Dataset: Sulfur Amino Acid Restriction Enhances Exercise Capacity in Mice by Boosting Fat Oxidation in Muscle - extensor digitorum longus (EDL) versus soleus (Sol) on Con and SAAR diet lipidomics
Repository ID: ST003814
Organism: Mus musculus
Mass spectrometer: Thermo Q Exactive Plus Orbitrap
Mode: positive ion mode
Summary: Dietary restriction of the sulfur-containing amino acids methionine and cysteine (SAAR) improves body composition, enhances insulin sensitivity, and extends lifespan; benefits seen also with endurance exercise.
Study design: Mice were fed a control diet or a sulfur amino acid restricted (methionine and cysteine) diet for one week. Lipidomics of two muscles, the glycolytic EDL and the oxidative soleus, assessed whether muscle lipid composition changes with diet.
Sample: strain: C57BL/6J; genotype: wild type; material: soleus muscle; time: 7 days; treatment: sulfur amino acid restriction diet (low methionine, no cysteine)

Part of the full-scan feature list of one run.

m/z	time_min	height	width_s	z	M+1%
455.351	10.91	5.3e5	47	-	-
545.454	10.91	5.3e5	10	-	-
321.239	10.91	5.0e5	10	-	-
696.269	10.91	4.8e5	11	-	-
447.323	10.91	4.8e5	8	-	-
365.248	10.91	4.7e5	8	-	-
293.208	10.91	4.7e5	10	-	-
844.546	10.91	4.5e5	17	1	57
495.344	10.91	4.2e5	10	-	-
335.255	10.91	4.2e5	6	-	-
385.307	10.91	4.1e5	11	-	-
707.605	10.91	4.0e5	8	1	57
515.443	10.91	3.9e5	12	-	-
490.210	10.91	3.9e5	6	-	-
471.214	10.91	3.7e5	11	-	-
479.349	10.91	3.4e5	11	-	-
990.374	10.91	3.3e5	11	-	-
739.594	10.91	3.1e5	11	-	-
477.333	10.91	3.1e5	8	-	-
266.172	10.91	3.1e5	10	-	-
406.310	10.93	1.3e6	11	1	44
363.325	10.93	1.0e6	92	1	25
475.412	10.93	8.8e5	8	-	-
429.297	10.93	4.7e5	8	-	-
792.575	10.93	4.5e5	12	1	65
301.211	10.93	3.8e5	12	-	-
360.293	10.93	3.8e5	11	-	-
709.206	10.93	3.8e5	6	-	-
531.438	10.93	3.6e5	12	-	-
371.315	10.93	3.6e5	10	-	-
315.231	10.96	2.2e6	8	1	23
674.287	10.96	1.3e6	35	1	31
969.569	10.96	7.4e5	7	1	49
882.585	10.96	5.9e5	15	1	59
522.488	10.96	4.0e5	11	-	-
435.308	10.96	4.0e5	10	-	-
443.220	10.96	3.9e5	7	-	-
379.281	10.96	3.8e5	11	-	-
407.276	10.96	3.4e5	8	-	-
400.341	10.96	3.3e5	18	-	-
964.614	10.98	1.9e6	8	1	58
457.286	10.98	1.5e6	8	1	25
860.540	10.98	1.4e6	8	1	50
640.535	10.98	1.4e6	10	1	39
526.483	10.98	1.2e6	17	1	33
273.257	10.98	7.0e5	11	-	-
305.247	10.98	6.0e5	40	-	-
402.321	10.98	5.2e5	8	-	-
457.367	10.98	4.5e5	67	-	-
587.349	10.98	3.7e5	7	-	-
423.419	11.00	1.6e6	13	1	29
375.181	11.00	1.0e6	11	1	23
816.575	11.00	5.9e5	15	1	51
440.446	11.00	5.6e5	10	-	-
544.391	11.00	3.1e5	8	-	-
822.564	11.03	2.1e6	15	1	48
818.734	11.05	4.0e5	56	-	-
407.387	11.10	1.6e6	13	1	27
821.551	11.10	7.0e5	21	-	-
424.414	11.10	3.7e5	10	-	-
616.448	11.12	1.6e6	8	1	40
312.325	11.12	8.5e5	10	-	-
510.488	11.12	7.6e5	33	1	37
810.491	11.12	6.5e5	10	1	45
772.548	11.12	6.5e5	14	1	54
329.247	11.12	6.0e5	10	-	-
602.433	11.12	5.4e5	8	1	40
630.464	11.12	4.8e5	8	1	59
452.446	11.12	4.8e5	11	1	34
628.448	11.12	4.1e5	8	1	43
596.509	11.14	1.3e6	10	1	35
430.352	11.14	6.3e5	10	-	-
551.326	11.14	5.6e5	8	1	45
421.440	11.14	5.4e5	11	1	29
814.558	11.14	5.3e5	11	1	51
552.534	11.14	5.2e5	32	1	30
528.498	11.14	4.1e5	17	1	37
386.326	11.14	3.3e5	10	-	-
331.299	11.17	8.4e5	73	1	25
376.318	11.17	7.2e5	7	-	-
468.383	11.17	5.1e5	8	1	38
329.283	11.17	4.4e5	50	-	-
760.113	11.17	4.1e5	8	1	42
326.341	11.17	3.9e5	8	-	-
433.403	11.17	3.1e5	29	-	-
336.325	11.19	2.4e6	10	1	25
375.325	11.19	2.4e6	75	-	-
377.340	11.19	1.8e6	70	-	-
343.299	11.19	8.2e5	70	1	28
358.307	11.19	7.6e5	8	-	-
319.299	11.19	7.2e5	15	1	20
379.356	11.19	5.4e5	87	1	28
864.574	11.19	4.0e5	27	1	53
333.315	11.19	3.6e5	67	-	-
840.538	11.19	3.4e5	29	1	56
386.379	11.19	3.3e5	13	-	-
820.170	11.19	3.2e5	10	-	-
571.354	11.21	2.8e6	32	1	39
505.461	11.21	8.1e5	15	1	32
341.283	11.21	4.8e5	62	1	32
796.511	11.21	4.6e5	17	1	47
451.375	11.21	3.2e5	7	-	-
555.889	11.24	7.2e5	21	-	-
580.433	11.24	6.1e5	11	1	30
457.401	11.24	3.2e5	7	-	-
820.548	11.26	1.3e6	22	-	-
353.341	11.26	1.1e6	42	1	16
658.459	11.26	6.3e5	35	1	45
402.336	11.26	5.0e5	7	-	-
522.524	11.26	3.8e5	10	-	-
534.524	11.26	3.1e5	7	-	-
414.357	11.26	3.1e5	10	-	-
552.483	11.31	1.2e6	10	1	31
409.403	11.31	6.5e5	17	1	34
644.443	11.33	3.2e5	29	-	-
670.459	11.33	3.1e5	32	1	47
459.430	11.35	2.0e6	10	1	31
433.414	11.35	1.7e6	8	1	29
536.539	11.35	1.3e6	10	1	32
382.307	11.35	1.1e6	10	1	22
489.427	11.35	9.8e5	10	1	35
461.445	11.35	8.3e5	8	1	28
510.524	11.35	6.8e5	8	1	35
467.445	11.35	6.3e5	10	1	29
824.543	11.35	4.6e5	32	1	61
778.500	11.35	3.2e5	18	1	51
748.682	11.35	3.1e5	46	-	-
459.417	11.38	1.6e6	10	1	29
524.539	11.38	1.1e6	8	1	35
482.492	11.38	9.7e5	10	1	30
719.644	11.38	8.0e5	7	1	51
405.383	11.38	6.4e5	8	1	34
580.565	11.38	5.5e5	17	1	42
594.581	11.40	1.4e6	14	1	46
608.597	11.40	5.6e5	14	1	41
884.542	11.40	5.5e5	10	1	62
836.542	11.40	5.1e5	11	1	69
822.527	11.40	4.3e5	18	1	64
606.581	11.40	3.6e5	15	1	48
537.487	11.40	3.2e5	15	-	-
507.476	11.42	2.4e6	14	1	37
524.503	11.42	2.2e6	14	1	35
298.310	11.42	2.2e6	8	1	20
498.451	11.42	4.1e5	32	1	33
372.325	11.45	4.7e5	10	-	-
453.466	11.47	4.3e5	10	-	-
368.294	11.47	3.3e5	11	-	-
326.341	11.47	3.0e5	10	-	-
408.325	11.49	2.0e6	10	1	33
492.404	11.49	1.9e6	11	1	28
508.456	11.49	1.0e6	10	1	33
429.239	11.49	8.6e5	8	1	24
850.594	11.49	8.3e5	11	1	49
450.357	11.49	6.8e5	11	1	30
261.148	11.49	4.5e5	8	-	-
449.336	11.49	4.3e5	13	1	32
336.311	11.49	4.1e5	8	-	-
400.341	11.49	3.9e5	10	-	-
495.430	11.52	6.7e5	11	1	40
357.299	11.52	3.0e5	11	-	-
783.573	11.54	9.2e5	7	1	45
259.190	11.56	7.8e5	8	-	-
444.367	11.56	6.2e5	15	-	-
950.634	11.56	3.5e5	15	1	56
388.342	11.56	3.0e5	10	-	-
393.296	11.59	1.4e6	8	1	25
470.420	11.59	9.7e5	10	1	31
416.372	11.59	5.5e5	8	-	-
458.420	11.59	3.8e5	10	-	-
312.325	11.61	2.8e6	18	1	20
378.229	11.61	1.1e6	10	-	-
780.516	11.61	4.0e5	17	1	50
374.326	11.63	5.1e5	10	-	-
582.545	11.66	6.1e5	27	1	46
464.430	11.68	7.3e5	11	-	-
320.175	11.68	5.8e5	10	1	22
360.167	11.68	4.1e5	10	-	-
808.548	11.70	7.6e5	10	1	57
519.513	11.73	6.1e5	11	1	38
658.292	11.73	4.6e5	9	-	-
616.613	11.73	3.2e5	10	1	40
818.590	11.75	1.2e6	25	1	46
575.305	11.75	1.2e6	10	1	33
367.356	11.75	8.8e5	52	-	-
345.314	11.75	6.8e5	86	-	-
768.754	11.75	5.6e5	63	1	52
662.409	11.75	5.2e5	10	1	38
361.345	11.75	4.8e5	53	1	25
400.341	11.78	3.9e5	14	-	-
381.314	11.80	5.6e5	10	1	27
386.341	11.80	4.4e5	16	1	30
352.357	11.80	4.2e5	10	-	-
385.346	11.82	9.7e5	10	1	27
542.477	11.82	7.9e5	13	1	34
453.429	11.82	4.1e5	24	1	34
874.566	11.85	1.2e6	11	1	53
494.565	11.85	4.2e5	10	-	-
343.262	11.85	3.6e5	10	-	-
360.289	11.85	3.5e5	8	-	-
838.558	11.87	1.6e6	13	1	48
